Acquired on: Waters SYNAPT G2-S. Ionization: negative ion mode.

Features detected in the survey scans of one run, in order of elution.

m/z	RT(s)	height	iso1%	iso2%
411.197	430	1.2e3	-	-
329.230	430	1.2e3	23	-
327.087	430	9.5e2	-	-
364.015	430	9.3e2	-	-
319.119	430	8.9e2	-	-
308.123	430	5.8e2	-	-
427.065	431	4.6e3	19	10
225.148	431	2.2e3	-	-
315.179	431	1.0e3	-	-
351.050	431	8.2e2	35	-
365.192	431	5.9e2	-	-
395.133	431	4.2e2	-	-
291.033	431	4.1e2	-	-
381.023	431	4.0e2	-	-
313.072	431	3.2e2	-	-
351.003	431	3.1e2	-	-
228.009	431	3.0e2	-	-
370.164	431	2.9e2	-	-
619.300	431	2.5e2	-	-
238.143	432	3.8e3	-	-
275.003	432	3.6e3	13	15
295.152	432	2.5e3	21	-
425.176	432	1.2e3	31	-
301.079	432	7.8e2	-	-
281.044	432	5.4e2	-	-
666.307	432	3.7e2	-	-
361.123	432	3.2e2	-	-
337.161	432	2.9e2	-	-
267.089	432	2.8e2	-	-
173.995	432	2.6e2	-	-
289.018	433	3.1e3	13	10
360.998	433	2.0e3	16	-
397.055	433	6.5e2	-	-
514.066	433	5.2e2	-	-
405.151	433	4.5e2	-	-
269.079	433	3.8e2	-	-
343.081	433	3.0e2	-	-
283.059	434	3.6e3	-	-
333.189	434	1.4e3	-	-
277.018	434	9.4e2	-	-
349.034	434	7.8e2	-	-
197.153	434	6.2e2	-	-
263.127	434	4.3e2	-	-
361.149	434	3.9e2	-	-
241.143	434	3.5e2	-	-
415.228	434	3.2e2	-	-
535.044	434	3.2e2	-	-
361.164	434	2.5e2	-	-
195.138	435	3.5e3	14	-
228.159	435	1.5e3	-	-
343.137	435	3.5e2	-	-
391.006	435	3.5e2	-	-
543.037	435	3.1e2	-	-
554.088	435	2.5e2	-	-
240.159	436	2.5e3	-	-
328.119	436	1.9e3	26	-
195.044	436	5.4e2	-	-
141.972	436	5.3e2	-	-
541.024	436	5.2e2	-	-
346.164	436	3.8e2	-	-
173.997	436	2.7e2	-	-
411.973	437	5.0e2	-	-
283.115	437	3.5e2	-	-
515.068	437	2.8e2	-	-
224.046	437	2.6e2	-	-
413.177	438	3.5e3	-	-
252.158	438	2.0e3	-	-
243.159	438	1.3e3	-	-
290.140	438	1.2e3	-	-
231.032	438	9.3e2	-	-
314.103	438	4.9e2	-	-
273.074	438	4.8e2	-	-
257.010	438	4.3e2	-	-
499.212	438	3.9e2	-	-
575.075	438	3.3e2	-	-
353.032	438	3.0e2	-	-
182.999	438	2.9e2	-	-
252.041	439	2.0e3	-	-
254.995	439	1.6e3	14	-
365.191	439	6.9e2	-	-
223.038	439	6.0e2	-	-
323.150	439	5.3e2	-	-
312.126	439	4.3e2	-	-
202.984	439	3.9e2	-	-
407.166	439	3.4e2	-	-
327.106	439	3.2e2	-	-
513.063	441	2.0e3	-	-
553.094	441	2.0e3	30	-
287.998	441	1.5e3	16	22
175.039	441	5.8e2	-	-
350.026	441	3.6e2	-	-
251.032	441	2.9e2	-	-
265.105	441	2.7e2	-	-
377.029	442	1.8e3	21	-
253.142	442	1.4e3	-	-
496.266	442	1.1e3	32	-
393.024	442	1.0e3	21	-
413.212	442	9.2e2	-	-
279.158	442	5.9e2	-	-
178.982	442	4.3e2	-	-
